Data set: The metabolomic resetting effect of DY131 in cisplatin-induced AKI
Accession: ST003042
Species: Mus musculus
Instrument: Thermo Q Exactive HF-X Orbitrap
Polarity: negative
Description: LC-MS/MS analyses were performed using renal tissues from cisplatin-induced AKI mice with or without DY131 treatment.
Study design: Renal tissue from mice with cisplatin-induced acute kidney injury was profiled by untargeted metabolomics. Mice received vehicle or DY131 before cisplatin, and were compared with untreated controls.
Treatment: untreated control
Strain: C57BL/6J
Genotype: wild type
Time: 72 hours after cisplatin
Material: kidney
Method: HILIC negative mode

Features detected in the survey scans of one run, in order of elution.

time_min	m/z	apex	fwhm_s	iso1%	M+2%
7.10	236.987	1.3e5	9	-	-
7.10	570.076	8.0e4	4	-	-
7.10	229.011	7.8e4	4	-	-
7.10	156.000	3.5e4	27	-	-
7.10	300.120	3.0e4	4	-	-
7.10	331.013	2.9e4	5	-	-
7.10	158.081	2.7e4	21	-	-
7.10	284.267	2.1e4	14	-	-
7.11	287.049	2.0e5	6	-	-
7.11	85.003	6.7e4	39	-	-
7.11	314.965	4.3e4	6	-	-
7.11	309.032	3.9e4	6	-	-
7.11	235.991	3.0e4	8	-	-
7.11	303.024	2.5e4	5	-	-
7.11	253.217	2.3e4	28	-	-
7.11	297.243	2.2e4	9	-	-
7.11	231.955	1.7e4	7	-	-
7.11	71.013	1.4e4	6	-	-
7.13	112.998	7.7e4	19	-	-
7.13	321.130	3.5e4	4	-	-
7.13	140.034	2.1e4	12	-	-
7.14	300.085	1.1e5	4	-	-
7.14	359.193	9.0e4	4	-	-
7.14	257.114	5.6e4	3	-	-
7.14	247.970	4.2e4	8	-	-
7.14	619.068	4.0e4	4	-	-
7.14	92.024	2.1e4	6	-	-
7.14	127.896	2.0e4	17	-	-
7.16	203.030	2.1e5	4	-	-
7.16	196.985	1.7e5	6	-	-
7.16	226.048	1.5e5	4	-	-
7.16	214.996	8.1e4	5	-	-
7.16	359.050	4.3e4	4	-	-
7.16	455.097	3.6e4	7	-	-
7.16	336.023	3.1e4	5	-	-
7.16	396.114	2.8e4	13	-	-
7.16	346.055	2.0e4	10	-	-
7.17	116.070	1.3e5	19	-	-
7.17	142.050	6.2e4	57	-	-
7.17	231.098	4.5e4	7	-	-
7.17	452.592	1.8e4	7	-	-
7.19	351.056	1.8e5	4	-	-
7.19	163.024	7.9e4	12	-	-
7.19	616.070	3.8e4	4	-	-
7.19	173.081	2.8e4	8	-	-
7.19	211.996	2.5e4	7	-	-
7.19	218.006	2.4e4	36	-	-
7.19	295.227	2.2e4	24	-	-
7.19	297.152	2.0e4	9	-	-
7.21	274.067	1.3e5	4	-	-
7.21	299.136	7.6e4	6	-	-
7.21	490.014	5.6e4	4	-	-
7.21	282.252	2.4e4	18	-	-
7.21	150.055	2.3e4	29	-	-
7.21	339.096	1.2e4	5	-	-
7.21	333.058	1.2e4	4	-	-
7.22	174.991	4.8e4	19	-	-
7.22	264.108	3.1e4	4	-	-
7.22	321.049	1.3e4	5	-	-
7.24	189.051	8.1e4	4	-	-
7.24	359.120	5.8e4	4	-	-
7.24	259.130	3.2e4	4	-	-
7.24	192.066	1.2e4	10	-	-
7.25	418.042	8.3e4	9	-	-
7.25	350.015	3.7e4	5	-	-
7.25	235.953	2.4e4	8	-	-
7.25	799.161	2.0e4	4	-	-
7.27	243.027	8.1e4	5	-	-
7.28	542.081	1.9e5	4	-	-
7.28	172.957	5.3e4	29	-	-
7.28	418.543	2.0e4	12	-	-
7.28	316.994	1.6e4	5	-	-
7.28	214.048	1.0e4	7	-	-
7.30	154.061	1.3e5	23	-	-
7.30	233.077	6.5e4	5	-	-
7.30	382.550	1.8e4	7	-	-
7.32	257.006	1.0e5	8	-	-
7.32	247.093	4.7e4	5	-	-
7.32	231.941	4.1e4	6	-	-
7.32	261.109	2.7e4	12	-	-
7.32	207.050	1.5e4	7	-	-
7.32	235.181	9.7e3	5	-	-
7.33	307.115	2.2e5	5	11	-
7.33	274.104	5.7e4	4	-	-
7.33	258.038	5.0e4	4	-	-
7.33	329.011	3.0e4	4	-	-
7.33	502.038	2.1e4	6	-	-
7.33	212.032	1.4e4	9	-	-
7.35	222.977	1.7e5	6	-	-
7.35	225.099	1.2e5	5	-	-
7.35	304.114	9.9e4	6	-	-
7.35	158.008	8.7e4	8	-	-
7.35	286.104	3.1e4	5	-	-
7.36	282.944	2.1e5	7	-	-
7.36	168.006	1.1e5	7	-	-
7.36	321.130	8.2e4	7	-	-
7.36	210.910	7.9e4	8	-	-
7.36	242.936	7.3e4	9	-	-
7.36	264.933	5.4e4	7	-	-
7.36	342.911	5.3e4	7	-	-
7.36	219.062	4.0e4	4	-	-
7.36	244.959	3.6e4	4	-	-
7.36	257.125	3.3e4	11	-	-
7.36	388.095	3.3e4	5	-	-
7.36	212.998	2.3e4	5	-	-
7.36	295.045	2.2e4	5	-	-
7.36	255.110	2.0e4	9	-	-
7.36	196.894	2.0e4	9	-	-
7.36	270.939	1.9e4	10	-	-
7.36	287.953	1.0e4	6	-	-
7.38	185.056	1.9e5	5	-	-
7.38	266.940	8.2e4	9	-	-
7.38	279.566	6.0e4	5	-	-
7.38	202.035	4.9e4	4	-	-
7.38	315.059	3.6e4	4	-	-
7.38	296.977	2.4e4	5	-	-
7.39	573.075	1.9e5	5	20	-
7.39	260.957	1.4e5	4	-	-
7.39	260.088	1.0e5	6	-	-
7.39	278.967	4.6e4	5	-	-
7.39	242.078	4.1e4	8	-	-
7.39	297.152	3.4e4	11	-	-
7.39	325.184	3.0e4	12	-	-
7.39	330.996	2.7e4	15	-	-
7.39	80.964	1.6e4	8	-	-
7.39	208.996	1.5e4	5	-	-
7.39	294.028	1.5e4	14	-	-
7.41	288.949	5.4e4	11	-	-
7.41	259.057	3.0e4	6	-	-
7.41	296.054	2.2e4	7	-	-
7.41	199.133	1.7e4	5	-	-
7.43	180.063	7.9e4	8	-	-
7.43	82.953	6.2e4	25	-	-
7.43	808.120	5.6e4	4	-	-
7.43	282.251	2.5e4	7	-	-
7.43	196.001	2.0e4	11	-	-
7.44	516.052	1.8e5	7	-	-
7.44	404.057	7.1e4	5	-	-
7.44	194.905	6.6e4	24	-	-
7.44	335.005	3.6e4	4	-	-
7.44	353.015	2.6e4	5	-	-
7.44	308.854	1.6e4	7	-	-
7.46	498.042	1.4e5	7	-	-
7.46	497.023	8.5e4	4	-	-
7.46	430.075	3.0e4	4	-	-
7.46	309.856	2.8e4	9	-	-
7.46	306.857	2.6e4	7	-	-
7.46	314.857	1.4e4	7	-	-
7.47	546.063	5.9e4	9	-	-
7.47	290.099	5.0e4	5	-	-
7.47	231.016	3.6e4	5	-	-
7.47	238.870	1.2e4	6	-	-
7.49	205.037	8.9e4	46	-	-
7.49	226.995	8.1e4	8	-	-
7.49	483.042	8.1e4	5	-	-
7.49	188.019	7.8e4	4	-	-
7.49	528.052	7.1e4	9	-	-
7.49	191.019	6.8e4	29	-	-
7.49	157.122	6.4e4	17	-	-
7.49	458.048	4.8e4	4	-	-
7.49	319.009	4.5e4	4	-	-
7.49	310.855	3.1e4	10	-	-
7.49	218.946	1.9e4	5	-	-
7.49	108.044	1.3e4	8	-	-
7.50	501.053	2.1e5	5	-	-
7.50	312.855	4.1e4	9	-	-
7.50	140.034	2.8e4	13	-	-
7.50	209.029	2.8e4	4	-	-
7.50	173.081	2.6e4	15	-	-
7.50	210.016	1.9e4	7	-	-
7.50	284.267	1.8e4	8	-	-
7.50	162.892	1.0e4	7	-	-
7.52	184.001	1.2e5	6	-	-
7.52	266.088	8.6e4	4	-	-
7.52	112.998	8.3e4	171	-	-
7.52	231.968	7.3e4	3	-	-
7.54	343.020	2.2e5	8	-	-
7.54	261.002	1.6e5	14	-	-
7.54	270.931	8.9e4	12	-	-
7.54	118.040	3.6e4	27	-	-
7.54	240.019	3.2e4	10	-	-
7.55	287.016	8.5e4	7	-	-
7.55	168.990	7.3e4	11	-	-
7.55	293.176	2.5e4	21	-	-
7.57	176.916	1.9e5	4	-	-
7.57	266.957	1.4e5	7	-	-
7.57	116.070	1.1e5	172	-	-
7.57	79.956	8.0e4	7	-	-
7.57	241.012	6.4e4	8	-	-
7.57	349.967	6.3e4	6	-	-
7.57	114.055	6.2e4	16	-	-
7.57	96.697	5.8e4	6	-	-
7.57	156.000	4.1e4	28	-	-
7.57	250.144	3.0e4	38	-	-
7.58	496.072	9.4e4	5	-	-
7.58	152.034	8.9e4	92	-	-
7.58	248.983	6.0e4	14	-	-
7.58	339.096	5.7e4	7	-	-
7.58	290.955	4.6e4	4	-	-
7.58	145.049	3.4e4	43	-	-
